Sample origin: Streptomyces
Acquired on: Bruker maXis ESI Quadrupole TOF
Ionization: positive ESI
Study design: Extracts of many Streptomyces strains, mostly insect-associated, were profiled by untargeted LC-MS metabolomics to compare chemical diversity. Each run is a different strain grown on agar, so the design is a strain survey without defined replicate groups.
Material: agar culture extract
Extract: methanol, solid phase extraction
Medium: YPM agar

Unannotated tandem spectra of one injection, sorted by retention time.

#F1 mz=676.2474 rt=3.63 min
278.0296 50,
674.2493 85,
676.2470 999

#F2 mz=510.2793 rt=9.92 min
153.0907 87,
225.1467 132,
226.1531 48,
229.1193 33,
249.1088 132,
253.1441 32,
275.1253 50,
307.1510 999,
308.1552 148,
329.1721 34,
343.1881 41,
347.1832 60,
361.1970 300,
362.1993 85,
379.2100 62,
383.2183 34,
401.2296 43,
412.2842 32,
477.2809 42,
488.2979 74,
506.2691 41,
510.2791 981

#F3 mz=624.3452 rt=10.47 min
240.1207 43,
312.1416 142,
363.1898 62,
407.2150 30,
411.2085 232,
412.2143 33,
419.2025 32,
429.2252 38,
540.0000 30,
622.0272 161,
624.3450 999

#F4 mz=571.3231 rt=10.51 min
179.0688 68,
327.1925 124,
328.1959 36,
345.2023 47,
353.2070 43,
355.1862 32,
367.2237 41,
371.2178 36,
389.2296 36,
399.2489 61,
400.2529 31,
401.2264 37,
411.2111 67,
443.2387 999,
444.2426 225,
445.2466 42,
481.2905 35,
495.3066 113,
527.3328 94,
539.2939 58,
571.3224 634

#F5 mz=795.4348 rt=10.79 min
411.2093 46,
483.2276 40,
534.2774 32,
582.2975 65,
795.4341 999

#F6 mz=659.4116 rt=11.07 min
235.1309 85,
339.2276 39,
353.2075 42,
383.2179 190,
403.2070 52,
417.2243 274,
418.2274 64,
443.2384 64,
461.2510 67,
461.3012 60,
475.2650 999,
476.2672 280,
477.2728 40,
479.3113 66,
480.3171 45,
505.2884 46,
519.3408 93,
533.3555 83,
537.3161 105,
538.3221 50,
551.3683 283,
552.3730 51,
555.3290 141,
556.3307 41,
569.3430 82,
577.3487 65,
583.3945 159,
584.4003 53,
587.3544 42,
595.3574 129,
596.3637 56,
609.3733 61,
627.3845 330,
628.3865 200,
641.3997 49,
659.4116 520

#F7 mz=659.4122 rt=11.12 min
235.1316 68,
383.2180 151,
383.2534 44,
403.2097 75,
417.2243 233,
418.2292 42,
443.2385 64,
459.2343 46,
461.2484 51,
461.2998 42,
475.2646 999,
476.2681 209,
477.2683 59,
479.3127 45,
533.3609 62,
537.3157 55,
538.3189 45,
543.3646 40,
551.3696 151,
552.3764 61,
555.3281 129,
556.3307 40,
559.3369 67,
565.3856 47,
569.3434 61,
577.3456 41,
583.3943 98,
584.4017 55,
587.3550 60,
595.3589 75,
596.3644 41,
609.3744 92,
627.3842 268,
628.3896 66,
641.3960 51,
659.4109 667

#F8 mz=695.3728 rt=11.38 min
443.2389 999,
444.2424 233,
445.2448 49,
627.3848 813,
628.3875 272,
629.3905 62

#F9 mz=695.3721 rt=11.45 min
441.2235 36,
443.2384 999,
444.2434 235,
445.2443 52,
555.3271 37,
627.3848 659,
628.3875 272,
629.3904 73

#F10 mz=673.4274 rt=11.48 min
200.9519 29,
387.2203 25,
417.2272 23,
443.2402 103,
445.2533 26,
457.2549 27,
459.2327 55,
461.2496 87,
475.2648 122,
476.2672 35,
537.3203 46,
569.3428 327,
570.3453 114,
571.3510 46,
601.3713 65,
609.3702 37,
611.3866 23,
641.3998 57,
642.4036 23,
643.4168 75,
644.4178 52,
653.3842 24,
671.3911 25,
673.4260 999

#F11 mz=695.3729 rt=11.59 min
403.2086 33,
443.2389 999,
444.2425 247,
551.3694 31,
555.3316 39,
583.3972 34,
609.3752 30,
627.3849 913,
628.3881 391,
629.3902 77,
630.3931 41

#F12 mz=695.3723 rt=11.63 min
403.2086 38,
443.2383 500,
444.2421 105,
555.3266 52,
556.3287 38,
595.3574 44,
609.3774 36,
627.3846 999,
628.3877 431,
629.3899 84

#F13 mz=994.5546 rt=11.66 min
343.2207 36,
371.2185 49,
443.2386 36,
627.3849 69,
994.5530 999

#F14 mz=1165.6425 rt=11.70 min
226.9496 19,
343.2235 26,
371.2184 18,
443.2385 10,
514.3128 24,
515.3101 11,
542.3051 8,
543.3113 11,
582.3000 8,
713.4315 14,
714.4345 15,
884.5192 11,
885.5249 15,
952.5056 13,
1165.6429 999

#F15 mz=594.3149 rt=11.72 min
250.2133 13,
591.3051 14,
591.4049 28,
591.8085 20,
592.3110 32,
592.4099 18,
594.3146 999

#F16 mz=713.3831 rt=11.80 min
425.1868 32,
443.2387 999,
444.2419 203,
445.2447 36,
627.3868 45,
645.3948 188,
646.3990 90,
647.4025 45

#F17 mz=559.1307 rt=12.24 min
147.0656 5,
191.0023 10,
207.0335 60,
208.0336 31,
209.0302 19,
210.0322 6,
223.0648 72,
224.0655 31,
225.0618 18,
226.0460 5,
266.0217 6,
266.9995 50,
267.9996 45,
268.9969 45,
269.9986 9,
281.0508 62,
282.0511 37,
283.0482 33,
284.0493 11,
285.0465 6,
286.0084 9,
287.0083 5,
300.0625 6,
301.0601 7,
339.0376 6,
341.0161 6,
343.0188 6,
355.0698 43,
356.0698 69,
357.0673 52,
358.0680 18,
359.0646 7,
559.1299 999

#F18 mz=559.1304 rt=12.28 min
207.0333 50,
208.0345 23,
209.0311 17,
216.9393 24,
223.0648 78,
224.0645 31,
225.0612 30,
266.9993 68,
268.0009 54,
268.9964 43,
281.0502 61,
282.0513 46,
283.0481 38,
285.0092 14,
300.0645 15,
343.0153 14,
355.0700 63,
356.0696 64,
357.0667 80,
358.0663 23,
359.0646 16,
559.1299 999

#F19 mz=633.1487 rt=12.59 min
147.0678 7,
149.0469 6,
207.0328 39,
208.0343 9,
209.0309 10,
223.0644 50,
224.0648 20,
225.0440 6,
225.0613 15,
266.9988 75,
267.9995 31,
268.9968 32,
269.9958 7,
281.0508 55,
282.0518 22,
283.0490 23,
284.0501 7,
285.0096 9,
299.0620 8,
341.0172 34,
342.0173 19,
343.0145 19,
344.0156 5,
355.0691 104,
356.0703 71,
357.0676 65,
358.0673 22,
359.0279 6,
359.0659 6,
373.1001 6,
443.2392 15,
472.2733 5,
473.2747 5,
628.3881 9,
629.3928 6,
633.1487 999

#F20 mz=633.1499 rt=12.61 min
207.0328 30,
208.0334 11,
209.0298 10,
223.0640 47,
224.0643 13,
225.0430 6,
225.0618 13,
266.9991 68,
267.9989 25,
268.9966 29,
281.0511 43,
282.0518 23,
283.0489 19,
284.0499 5,
285.0093 8,
299.0616 5,
341.0166 27,
342.0173 20,
343.0147 17,
355.0689 84,
356.0697 57,
357.0671 52,
358.0677 17,
371.0992 6,
443.2388 7,
629.3925 6,
633.1487 999

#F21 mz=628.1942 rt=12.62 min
147.0682 45,
149.0469 40,
207.0330 227,
208.0338 50,
223.0641 358,
224.0646 54,
225.0434 47,
266.9990 530,
267.9992 78,
268.9962 58,
281.0509 412,
282.0515 85,
283.0493 38,
285.0099 54,
299.0616 49,
341.0172 260,
342.0176 87,
343.0149 49,
355.0694 999,
356.0699 262,
357.0674 154,
359.0271 33,
371.1000 41,
429.0871 46,
443.2386 33,
471.2698 119,
472.2724 39,
609.3734 48

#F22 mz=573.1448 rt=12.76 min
147.0679 32,
174.9538 16,
207.0330 65,
208.0343 25,
209.0299 29,
221.0853 18,
223.0631 45,
224.0653 22,
225.0594 28,
237.0790 179,
238.0809 86,
239.0769 68,
240.0776 16,
266.9986 61,
268.0015 36,
268.9965 30,
269.9939 16,
281.0504 160,
282.0508 59,
283.0489 94,
284.0486 34,
286.0060 16,
287.0083 19,
299.0638 13,
300.0607 14,
326.9643 13,
328.9637 26,
341.0181 37,
342.0166 20,
343.0132 23,
355.0680 87,
356.0691 56,
357.0681 75,
358.0695 29,
416.0390 16,
573.1451 999

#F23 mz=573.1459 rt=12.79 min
147.0676 26,
149.0660 13,
207.0323 36,
207.0691 15,
208.0324 30,
209.0312 15,
221.0839 16,
223.0637 39,
224.0648 25,
225.0634 21,
237.0796 181,
238.0798 78,
239.0761 40,
240.0793 13,
265.0204 16,
266.9992 86,
268.0003 34,
268.9963 31,
281.0510 141,
282.0511 77,
283.0494 81,
284.0473 17,
285.0104 14,
299.0603 27,
300.0642 10,
301.0617 11,
326.9659 12,
341.0174 19,
342.0188 21,
343.0135 24,
344.0126 10,
355.0699 61,
356.0695 66,
357.0674 55,
358.0673 16,
573.1452 999

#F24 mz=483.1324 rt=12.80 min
191.0009 34,
207.0332 235,
208.0341 144,
209.0305 92,
210.0313 26,
221.0846 112,
222.0853 83,
223.0642 166,
223.0817 84,
224.0643 76,
225.0434 80,
225.0620 74,
226.0429 53,
226.0655 32,
227.0409 27,
266.0206 43,
266.9996 178,
267.9994 191,
268.9972 171,
281.0513 415,
282.0515 428,
283.0487 283,
284.0473 40,
285.0114 34,
285.0446 37,
286.0107 51,
299.0631 65,
300.0637 61,
355.0690 55,
356.0699 111,
357.0652 77,
358.0649 30,
359.0649 34,
483.1321 999

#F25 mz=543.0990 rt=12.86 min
200.9525 42,
207.0336 55,
208.0336 30,
209.0317 17,
210.0318 13,
223.0643 60,
224.0641 22,
225.0428 26,
225.0626 19,
226.0418 17,
281.0505 62,
282.0520 40,
283.0487 46,
284.0500 20,
299.0620 16,
301.0632 13,
326.9679 11,
541.1508 15,
543.0985 999

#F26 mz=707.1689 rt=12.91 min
147.0680 9,
207.0332 23,
208.0333 7,
223.0641 33,
224.0646 12,
225.0616 6,
266.9997 41,
267.9999 16,
268.9969 15,
281.0510 46,
282.0519 22,
283.0486 16,
285.0103 5,
299.0625 5,
341.0176 49,
342.0181 28,
343.0148 23,
344.0158 5,
355.0695 79,
356.0699 52,
357.0673 40,
358.0674 11,
359.0280 6,
371.0997 5,
372.1005 5,
429.0878 9,
430.0876 9,
431.0870 6,
707.1680 999

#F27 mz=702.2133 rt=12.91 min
147.0679 55,
149.0470 36,
207.0330 164,
208.0332 30,
223.0642 280,
224.0645 37,
266.9989 414,
267.9993 72,
268.9964 35,
281.0508 474,
282.0511 93,
283.0485 52,
285.0090 46,
297.0818 41,
299.0615 42,
341.0172 558,
342.0175 147,
343.0150 95,
355.0692 999,
356.0694 271,
357.0673 143,
359.0272 59,
371.0999 72,
429.0872 131,
430.0876 42

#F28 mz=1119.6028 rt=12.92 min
172.1342 6,
200.9525 5,
226.9511 9,
329.2072 10,
343.2211 12,
357.2027 12,
371.2171 20,
471.2678 6,
500.2963 8,
514.3109 16,
528.3261 12,
542.3076 9,
542.3399 14,
699.4149 26,
700.4172 16,
713.4312 13,
714.4387 8,
727.4108 9,
741.4301 7,
799.4232 5,
870.5086 24,
898.5349 13,
899.5339 11,
970.5677 7,
1051.6135 6,
1052.6160 8,
1069.6262 40,
1070.6262 36,
1071.6302 15,
1097.6261 6,
1098.6227 7,
1099.6267 5,
1114.6404 8,
1115.6482 5,
1116.6549 7,
1119.6025 999

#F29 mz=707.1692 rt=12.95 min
147.0682 17,
149.0475 10,
207.0332 35,
208.0331 10,
209.0302 6,
223.0650 44,
224.0659 16,
225.0438 7,
225.0609 13,
266.9992 73,
267.9999 35,
268.9968 29,
281.0511 90,
282.0516 40,
283.0494 23,
285.0090 10,
297.0824 12,
299.0612 11,
300.0623 7,
341.0175 78,
342.0184 56,
343.0153 37,
344.0161 12,
345.0136 7,
355.0693 154,
356.0697 94,
357.0671 66,
358.0671 14,
359.0282 11,
371.1006 11,
372.1009 10,
373.0983 7,
429.0879 13,
430.0881 14,
431.0857 12,
707.1672 999

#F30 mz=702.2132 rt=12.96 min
147.0674 102,
149.0470 38,
207.0331 192,
223.0643 280,
224.0650 47,
225.0430 54,
225.0606 33,
266.9989 391,
267.9994 60,
268.9970 45,
281.0510 472,
282.0522 107,
283.0486 79,
285.0089 65,
297.0821 34,
299.0625 45,
341.0178 590,
342.0174 154,
343.0151 116,
355.0696 999,
356.0701 260,
357.0680 140,
359.0273 90,
371.1005 64,
429.0867 150,
430.0888 33

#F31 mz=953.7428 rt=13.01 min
158.9654 41,
200.9520 35,
226.9506 46,
529.4251 36,
953.7434 999

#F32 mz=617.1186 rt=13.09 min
191.0026 5,
207.0328 67,
208.0341 20,
209.0297 17,
223.0639 46,
224.0657 14,
225.0441 8,
225.0622 16,
226.0441 5,
265.0195 6,
267.0000 13,
267.9997 6,
268.9960 6,
281.0513 144,
282.0518 73,
283.0486 70,
284.0498 17,
285.0099 7,
285.0462 6,
297.0822 5,
299.0622 21,
300.0618 8,
301.0584 11,
355.0694 60,
356.0689 36,
357.0674 36,
358.0666 13,
578.3018 12,
578.8051 39,
579.3038 10,
579.8111 6,
617.1173 999

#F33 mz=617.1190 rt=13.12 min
191.0025 9,
207.0336 49,
208.0337 10,
209.0307 13,
223.0645 39,
224.0649 15,
225.0446 8,
225.0616 12,
265.0205 6,
266.9990 15,
267.9995 8,
268.9966 9,
281.0510 131,
282.0522 52,
283.0490 44,
284.0501 8,
299.0626 14,
300.0618 8,
301.0595 6,
355.0695 57,
356.0708 32,
357.0672 32,
358.0689 8,
578.8065 11,
615.1696 6,
617.1179 999

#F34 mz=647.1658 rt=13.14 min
147.0678 11,
174.9538 19,
200.9519 11,
207.0337 21,
207.0690 11,
208.0336 16,
221.0849 13,
222.0845 12,
223.0649 21,
224.0649 9,
237.0796 89,
238.0800 41,
239.0776 33,
266.9989 82,
267.9986 42,
268.9965 36,
281.0511 67,
282.0515 38,
283.0499 25,
284.0511 11,
285.0105 10,
310.9281 12,
341.0172 46,
342.0183 32,
343.0153 24,
344.0151 12,
355.0695 91,
356.0695 76,
357.0678 76,
358.0666 33,
402.9834 11,
443.2391 11,
578.3036 21,
578.8038 12,
645.2038 36,
647.1646 999

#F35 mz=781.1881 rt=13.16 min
147.0679 10,
207.0333 17,
221.0853 6,
223.0646 29,
224.0651 9,
266.9995 43,
267.9995 15,
268.9973 10,
281.0514 65,
282.0518 26,
283.0492 16,
297.0822 7,
299.0616 8,
341.0178 63,
342.0181 30,
343.0150 24,
344.0157 7,
355.0697 132,
356.0700 65,
357.0678 49,
358.0680 12,
359.0277 6,
371.1007 11,
372.1011 6,
373.0991 5,
429.0876 16,
430.0891 13,
431.0856 9,
781.1873 999

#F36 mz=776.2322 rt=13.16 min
147.0679 61,
207.0333 109,
221.0847 39,
223.0643 197,
266.9992 269,
267.9997 58,
281.0514 474,
282.0518 75,
283.0490 44,
285.0095 34,
297.0826 37,
299.0618 43,
341.0177 412,
342.0180 108,
343.0155 74,
355.0698 999,
356.0703 247,
357.0675 136,
359.0282 45,
371.1005 109,
415.0365 44,
429.0881 139,
430.0897 39

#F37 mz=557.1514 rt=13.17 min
148.9553 94,
200.9544 109,
207.0337 65,
208.0349 53,
209.0286 49,
216.9419 194,
266.9985 78,
268.0000 80,
268.9965 128,
281.0525 167,
282.0518 50,
283.0469 51,
284.0509 55,
342.0156 61,
343.0145 56,
355.0683 98,
356.0695 101,
357.0663 160,
555.1883 65,
555.4208 76,
557.1500 999

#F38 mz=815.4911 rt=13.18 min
181.1236 31,
185.1185 7,
195.1375 5,
199.1340 51,
200.1366 9,
213.1486 7,
221.1156 7,
226.9538 5,
281.0498 6,
355.0674 5,
383.2423 7,
419.2386 12,
617.3664 8,
810.5338 6,
811.5355 6,
815.4899 999

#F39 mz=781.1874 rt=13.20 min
147.0682 17,
149.0469 7,
207.0333 26,
208.0325 9,
221.0850 11,
223.0644 42,
224.0652 12,
225.0609 10,
266.9994 63,
267.9996 21,
268.9970 18,
281.0513 97,
282.0518 44,
283.0488 23,
285.0094 8,
297.0825 12,
298.0821 9,
299.0611 12,
300.0625 7,
341.0174 103,
342.0180 46,
343.0151 32,
344.0158 10,
355.0696 184,
356.0703 117,
357.0671 71,
358.0672 21,
359.0273 9,
371.1005 17,
372.1013 8,
373.1000 8,
415.0356 11,
429.0874 27,
430.0878 17,
431.0856 13,
781.1866 999

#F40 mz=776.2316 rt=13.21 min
147.0685 71,
207.0331 135,
221.0855 43,
223.0642 203,
224.0650 51,
266.9992 352,
267.9997 70,
268.9966 42,
281.0511 493,
282.0524 96,
283.0491 67,
285.0092 51,
297.0829 49,
299.0620 65,
341.0175 573,
342.0180 130,
343.0164 110,
355.0695 999,
356.0704 299,
357.0681 190,
358.0690 31,
359.0278 57,
360.0275 32,
371.1013 123,
372.1017 54,
415.0356 54,
429.0876 179,
430.0881 68,
431.0850 39
